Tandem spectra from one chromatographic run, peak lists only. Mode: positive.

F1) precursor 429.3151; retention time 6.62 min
mz[133.1046]=3  mz[158.9611]=6  mz[184.0735]=4  mz[203.1810]=4  mz[215.1826]=3  mz[226.9644]=4  mz[237.1106]=3  mz[294.0959]=4  mz[301.1536]=3  mz[429.3157]=100

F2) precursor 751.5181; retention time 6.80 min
mz[184.0711]=12  mz[216.9169]=6  mz[262.8824]=5  mz[322.2628]=4  mz[337.0835]=5  mz[644.2191]=5  mz[751.5116]=100

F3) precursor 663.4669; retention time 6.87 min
mz[155.0020]=4  mz[184.0714]=11  mz[219.0948]=4  mz[264.2757]=6  mz[311.2477]=6  mz[337.2683]=4  mz[354.9711]=4  mz[366.9930]=4  mz[377.2675]=4  mz[457.1629]=4  mz[663.4675]=100

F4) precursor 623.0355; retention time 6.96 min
mz[269.9369]=5  mz[287.9527]=6  mz[288.9333]=4  mz[289.9378]=9  mz[290.9314]=7  mz[291.9382]=5  mz[292.9276]=4  mz[309.9482]=5  mz[329.9408]=5  mz[331.9535]=17  mz[333.9518]=6  mz[351.9597]=7  mz[352.0215]=3  mz[352.9495]=3  mz[353.9576]=7  mz[373.9663]=4  mz[393.9672]=22  mz[394.9745]=4  mz[395.9615]=4  mz[411.9861]=5  mz[413.9785]=12  mz[414.9751]=4  mz[415.9695]=15  mz[416.9522]=4  mz[455.9835]=20  mz[457.9782]=9  mz[475.9963]=27  mz[476.9882]=4  mz[477.9886]=36  mz[478.9845]=9  mz[539.8745]=6  mz[540.0067]=100  mz[541.0125]=15  mz[558.0160]=25  mz[559.0245]=5  mz[623.0289]=84

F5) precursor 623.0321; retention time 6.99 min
mz[184.0759]=4  mz[246.9199]=6  mz[247.9358]=5  mz[274.9371]=6  mz[287.9483]=4  mz[288.9262]=4  mz[289.9392]=6  mz[291.9407]=6  mz[329.9553]=6  mz[331.9543]=16  mz[333.9523]=4  mz[349.9572]=5  mz[351.9597]=14  mz[352.9455]=4  mz[353.9522]=8  mz[371.9719]=4  mz[391.9800]=4  mz[393.9726]=24  mz[395.9651]=6  mz[411.9840]=4  mz[413.9706]=19  mz[415.9773]=14  mz[416.9576]=5  mz[455.9401]=6  mz[455.9881]=29  mz[457.9749]=8  mz[475.9902]=21  mz[477.9870]=44  mz[478.9898]=5  mz[539.8921]=5  mz[540.0054]=100  mz[541.0090]=12  mz[558.0207]=30  mz[559.0120]=5  mz[602.0550]=5  mz[623.0334]=84

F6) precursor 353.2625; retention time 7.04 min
mz[115.0583]=4  mz[184.0160]=8  mz[184.0723]=100  mz[185.0772]=8  mz[253.1777]=4  mz[264.2699]=47  mz[265.2318]=6  mz[265.2704]=13

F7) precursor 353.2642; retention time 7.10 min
mz[103.0164]=4  mz[124.9762]=8  mz[125.0010]=12  mz[184.0737]=100  mz[185.0635]=4  mz[256.2622]=4  mz[264.2619]=68  mz[265.2694]=12

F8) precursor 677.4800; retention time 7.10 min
mz[135.0042]=3  mz[184.0497]=5  mz[184.0743]=11  mz[184.8933]=3  mz[200.9510]=5  mz[208.8976]=3  mz[216.9255]=3  mz[226.9236]=3  mz[299.1960]=3  mz[344.1885]=6  mz[345.1906]=3  mz[347.2570]=4  mz[348.2441]=2  mz[349.0641]=9  mz[349.2603]=3  mz[353.2711]=5  mz[382.7564]=3  mz[677.4812]=100

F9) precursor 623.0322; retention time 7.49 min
mz[184.0767]=5  mz[204.9741]=6  mz[245.9367]=4  mz[267.9408]=5  mz[269.9405]=6  mz[287.9527]=5  mz[289.9478]=12  mz[290.9304]=5  mz[291.9326]=8  mz[292.9122]=5  mz[309.9440]=4  mz[329.9457]=4  mz[331.9496]=10  mz[351.9583]=10  mz[352.9568]=6  mz[353.9507]=6  mz[373.9634]=5  mz[391.9731]=5  mz[393.9705]=22  mz[413.9332]=5  mz[413.9696]=12  mz[415.9750]=14  mz[433.9800]=4  mz[455.9865]=24  mz[457.9800]=8  mz[475.9395]=5  mz[475.9951]=25  mz[477.9901]=39  mz[478.9942]=5  mz[495.9969]=6  mz[539.9234]=12  mz[540.0043]=100  mz[541.0031]=10  mz[558.0201]=31  mz[559.0222]=5  mz[623.0320]=98

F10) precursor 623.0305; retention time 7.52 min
mz[245.9317]=5  mz[247.9369]=4  mz[269.9312]=7  mz[287.9324]=8  mz[289.9435]=9  mz[290.0036]=4  mz[291.9445]=4  mz[292.9229]=4  mz[329.9617]=4  mz[331.9522]=15  mz[332.9215]=4  mz[333.9486]=4  mz[349.9631]=5  mz[351.9605]=13  mz[353.9444]=6  mz[371.9570]=4  mz[373.9633]=7  mz[391.9656]=4  mz[393.9652]=20  mz[395.9663]=6  mz[413.9802]=13  mz[415.9751]=19  mz[416.9750]=4  mz[455.9910]=15  mz[457.9643]=5  mz[475.9258]=4  mz[475.9906]=22  mz[477.9903]=41  mz[478.9758]=5  mz[495.9955]=4  mz[540.0028]=87  mz[541.0141]=8  mz[541.9984]=5  mz[558.0137]=28  mz[559.0197]=4  mz[623.0325]=100

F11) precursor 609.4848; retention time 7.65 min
mz[114.0636]=4  mz[175.0377]=4  mz[200.9509]=17  mz[327.1840]=15  mz[327.2242]=100  mz[328.2313]=30

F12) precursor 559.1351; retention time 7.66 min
mz[223.0608]=2  mz[226.9469]=2  mz[227.0480]=3  mz[287.0124]=3  mz[300.0663]=3  mz[357.0472]=3  mz[559.1333]=100

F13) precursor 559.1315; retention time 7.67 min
mz[175.0046]=2  mz[216.9307]=3  mz[223.0455]=3  mz[224.0653]=3  mz[225.0514]=5  mz[300.0288]=4  mz[301.0616]=5  mz[357.0554]=3  mz[359.2400]=5  mz[559.1307]=100

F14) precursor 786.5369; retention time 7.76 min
mz[120.9567]=5  mz[124.9820]=4  mz[148.0013]=22  mz[153.1347]=4  mz[174.9601]=5  mz[184.0740]=100  mz[185.0774]=8  mz[244.9805]=8  mz[312.9653]=4  mz[446.8916]=5  mz[486.1482]=4  mz[486.2573]=36  mz[487.2593]=14  mz[504.2826]=8  mz[528.2780]=5  mz[661.5353]=5  mz[668.4648]=7  mz[768.5163]=5  mz[783.4912]=6

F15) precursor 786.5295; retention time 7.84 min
mz[120.0651]=6  mz[124.9965]=6  mz[148.0006]=45  mz[174.9528]=8  mz[184.0714]=100  mz[185.0880]=5  mz[200.9473]=5  mz[216.9258]=4  mz[226.9378]=7  mz[242.9404]=4  mz[270.9786]=4  mz[310.9326]=4  mz[360.2614]=4  mz[378.9170]=5  mz[380.9462]=5  mz[446.8973]=4  mz[469.2580]=4  mz[486.1901]=9  mz[486.2659]=70  mz[487.2751]=22  mz[488.2755]=6  mz[504.2758]=6  mz[526.2480]=7  mz[527.1763]=4  mz[527.2532]=5  mz[528.2698]=4  mz[534.8089]=4  mz[661.5314]=7  mz[662.5069]=5  mz[768.4842]=4  mz[769.5380]=6  mz[783.4824]=5  mz[784.4932]=6  mz[786.5405]=8

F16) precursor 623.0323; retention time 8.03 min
mz[191.9561]=5  mz[245.9315]=5  mz[246.9172]=5  mz[247.9954]=4  mz[248.9771]=5  mz[269.9427]=8  mz[285.9498]=6  mz[289.9439]=9  mz[291.9366]=5  mz[311.9629]=5  mz[329.9536]=6  mz[331.9408]=14  mz[334.9399]=5  mz[351.9590]=12  mz[353.9473]=6  mz[373.9644]=6  mz[391.9705]=8  mz[393.9658]=25  mz[394.9777]=6  mz[411.9927]=5  mz[413.9128]=6  mz[413.9745]=27  mz[415.9706]=17  mz[455.9842]=18  mz[457.9893]=7  mz[475.9941]=30  mz[477.8971]=9  mz[477.9930]=43  mz[478.9562]=5  mz[478.9936]=5  mz[496.0007]=5  mz[540.0056]=90  mz[541.0060]=14  mz[558.0165]=37  mz[559.0096]=6  mz[623.0264]=100

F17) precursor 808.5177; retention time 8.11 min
mz[156.0682]=7  mz[184.0715]=88  mz[185.0783]=9  mz[200.9477]=9  mz[216.9274]=7  mz[226.9446]=7  mz[269.9421]=6  mz[326.9029]=6  mz[328.8677]=6  mz[462.8250]=6  mz[465.2225]=8  mz[472.8818]=7  mz[526.0513]=5  mz[526.1725]=13  mz[526.2582]=100  mz[527.0659]=6  mz[527.1682]=9  mz[527.2604]=34  mz[528.2548]=6  mz[536.8189]=6  mz[602.8477]=6  mz[627.6075]=9  mz[648.0773]=5  mz[750.5750]=7  mz[808.5187]=77

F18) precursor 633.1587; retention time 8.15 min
mz[158.9761]=3  mz[226.9150]=4  mz[226.9467]=6  mz[239.2298]=2  mz[252.2613]=3  mz[264.2667]=13  mz[362.7863]=2  mz[362.9355]=2  mz[633.1524]=100

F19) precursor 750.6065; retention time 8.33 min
mz[98.0639]=3  mz[134.1031]=3  mz[135.0014]=5  mz[158.9676]=6  mz[174.1337]=3  mz[184.0687]=5  mz[189.0137]=5  mz[200.9541]=3  mz[202.1649]=4  mz[216.9053]=6  mz[226.9469]=13  mz[280.2309]=3  mz[282.8910]=3  mz[288.0562]=3  mz[336.9166]=3  mz[352.9151]=4  mz[360.3239]=4  mz[388.7890]=3  mz[413.2655]=100  mz[414.2718]=37  mz[415.2829]=4  mz[464.2757]=4  mz[465.3072]=4

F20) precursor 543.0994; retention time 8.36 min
mz[134.9985]=8  mz[200.9480]=40  mz[201.9553]=8  mz[252.8738]=12  mz[312.3098]=8  mz[540.5291]=6  mz[543.0997]=100

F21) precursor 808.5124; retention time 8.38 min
mz[184.0707]=81  mz[185.0755]=6  mz[188.0115]=6  mz[200.9550]=16  mz[226.8785]=6  mz[226.9437]=19  mz[270.9477]=6  mz[270.9839]=6  mz[310.9256]=6  mz[311.9318]=6  mz[336.9189]=14  mz[352.8280]=6  mz[401.8766]=6  mz[469.3734]=6  mz[482.3086]=6  mz[514.8732]=7  mz[526.2575]=100  mz[527.2007]=6  mz[527.2552]=37  mz[528.2565]=10  mz[741.5627]=6  mz[752.5334]=7  mz[806.5178]=6  mz[808.5173]=93

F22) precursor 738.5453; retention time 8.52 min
mz[134.9920]=6  mz[158.9573]=16  mz[175.1472]=7  mz[184.8888]=11  mz[200.9507]=27  mz[202.8970]=5  mz[216.9221]=15  mz[226.9210]=6  mz[226.9483]=21  mz[244.9541]=5  mz[264.9247]=6  mz[270.9259]=5  mz[274.2343]=5  mz[284.9286]=5  mz[294.9336]=5  mz[310.9234]=6  mz[326.8794]=5  mz[352.8907]=5  mz[379.1982]=6  mz[394.8805]=8  mz[484.3015]=9  mz[558.4814]=6  mz[577.4733]=7  mz[598.4630]=5  mz[598.5038]=7  mz[738.5512]=100

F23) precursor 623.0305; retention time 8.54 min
mz[123.9863]=5  mz[125.9899]=9  mz[158.9609]=10  mz[204.9702]=6  mz[216.9027]=7  mz[216.9271]=7  mz[226.9493]=19  mz[274.9413]=5  mz[289.9335]=11  mz[291.9429]=11  mz[331.9597]=13  mz[351.9425]=8  mz[353.9581]=6  mz[354.8998]=7  mz[354.9391]=7  mz[371.9542]=9  mz[372.9557]=6  mz[393.9556]=20  mz[395.9585]=9  mz[411.9797]=9  mz[413.9757]=15  mz[415.9053]=5  mz[415.9808]=12  mz[455.9279]=6  mz[455.9738]=21  mz[457.9779]=9  mz[475.9915]=29  mz[477.9888]=51  mz[478.9881]=7  mz[539.8884]=7  mz[540.0071]=100  mz[541.0075]=20  mz[557.9962]=22  mz[558.0232]=25  mz[559.0096]=7  mz[623.0300]=81

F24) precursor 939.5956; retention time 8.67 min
mz[135.0015]=10  mz[158.9623]=6  mz[200.9523]=15  mz[216.9215]=12  mz[226.9495]=19  mz[268.8414]=4  mz[270.9789]=13  mz[294.9385]=4  mz[327.2155]=6  mz[336.9208]=9  mz[362.9292]=7  mz[394.8859]=6  mz[404.9155]=7  mz[430.8448]=6  mz[430.9030]=6  mz[462.6610]=5  mz[472.9140]=5  mz[528.3146]=4  mz[666.7869]=4  mz[808.5095]=4  mz[809.4986]=4  mz[851.6001]=5  mz[867.6171]=4  mz[937.5949]=13  mz[939.6055]=100

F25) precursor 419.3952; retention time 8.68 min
mz[121.0257]=6  mz[146.9847]=11  mz[149.0195]=20  mz[150.0232]=4  mz[158.9635]=16  mz[182.0824]=4  mz[216.9121]=8  mz[321.1469]=10  mz[419.3905]=100

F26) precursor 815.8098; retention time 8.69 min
mz[95.0838]=4  mz[135.0040]=4  mz[158.9636]=5  mz[184.0744]=35  mz[185.0689]=2  mz[186.0785]=6  mz[200.9524]=9  mz[206.8904]=4  mz[216.9198]=7  mz[218.9198]=3  mz[225.0399]=4  mz[226.9458]=11  mz[242.9356]=3  mz[270.9734]=2  mz[310.9341]=5  mz[336.9243]=7  mz[337.9279]=2  mz[342.8771]=3  mz[352.8824]=3  mz[355.0679]=3  mz[375.0675]=2  mz[397.3909]=2  mz[397.4194]=8  mz[398.4032]=5  mz[404.9151]=5  mz[419.2457]=4  mz[419.3070]=5  mz[419.3960]=100  mz[420.3972]=27  mz[421.2328]=7  mz[421.3306]=5  mz[421.3972]=9  mz[441.2861]=2  mz[448.9340]=2  mz[571.5449]=3  mz[812.5338]=3

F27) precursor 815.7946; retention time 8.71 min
mz[158.9613]=7  mz[167.0525]=4  mz[178.9703]=3  mz[184.0712]=62  mz[185.0736]=7  mz[200.9273]=11  mz[200.9524]=29  mz[216.9214]=13  mz[218.9086]=3  mz[218.9874]=4  mz[226.9498]=17  mz[239.0944]=3  mz[242.9445]=3  mz[268.9557]=5  mz[270.9622]=8  mz[282.2924]=3  mz[299.0653]=7  mz[310.9217]=5  mz[336.8884]=6  mz[336.9245]=4  mz[337.8687]=4  mz[355.0632]=3  mz[368.9689]=4  mz[404.8208]=5  mz[404.8965]=5  mz[419.2632]=5  mz[419.3939]=100  mz[420.2719]=4  mz[420.3654]=8  mz[420.4020]=17  mz[421.2323]=6  mz[421.3330]=4  mz[421.4058]=5  mz[436.8856]=4  mz[606.5599]=4

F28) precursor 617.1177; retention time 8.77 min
mz[140.0678]=6  mz[158.9645]=6  mz[174.9616]=5  mz[200.9403]=5  mz[216.9254]=9  mz[218.9058]=7  mz[226.9534]=10  mz[227.8689]=4  mz[264.2643]=4  mz[273.9116]=4  mz[420.8650]=4  mz[539.9901]=5  mz[573.9407]=3  mz[615.5779]=4  mz[617.1207]=100

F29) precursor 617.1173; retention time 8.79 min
mz[120.0017]=3  mz[149.0172]=3  mz[158.9615]=14  mz[184.8915]=4  mz[216.9228]=6  mz[226.9444]=3  mz[249.1621]=4  mz[264.2430]=4  mz[264.2809]=4  mz[299.0889]=5  mz[352.8182]=4  mz[617.1159]=100

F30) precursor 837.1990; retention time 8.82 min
mz[158.9639]=10  mz[167.0415]=3  mz[168.0587]=3  mz[184.0711]=7  mz[200.9478]=8  mz[208.0307]=2  mz[216.8963]=3  mz[216.9210]=7  mz[226.0329]=2  mz[226.9505]=53  mz[239.0948]=9  mz[240.0899]=6  mz[241.0892]=5  mz[243.9457]=5  mz[284.9137]=4  mz[285.0164]=5  mz[294.9234]=5  mz[294.9531]=3  mz[299.0567]=14  mz[300.0645]=4  mz[300.8994]=3  mz[301.0440]=3  mz[336.9217]=3  mz[355.0685]=13  mz[357.0662]=8  mz[358.8587]=3  mz[359.0251]=4  mz[362.9233]=16  mz[368.7862]=3  mz[368.8742]=3  mz[417.0424]=3  mz[430.9044]=6  mz[468.8135]=4  mz[782.4874]=3  mz[835.6175]=2  mz[837.1984]=100

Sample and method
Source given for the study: animalia
Instrument: maXis
Preparation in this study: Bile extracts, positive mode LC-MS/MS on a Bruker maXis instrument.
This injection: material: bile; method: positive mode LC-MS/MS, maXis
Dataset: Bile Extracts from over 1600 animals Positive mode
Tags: Bile Acids, Animals, Bile Salts
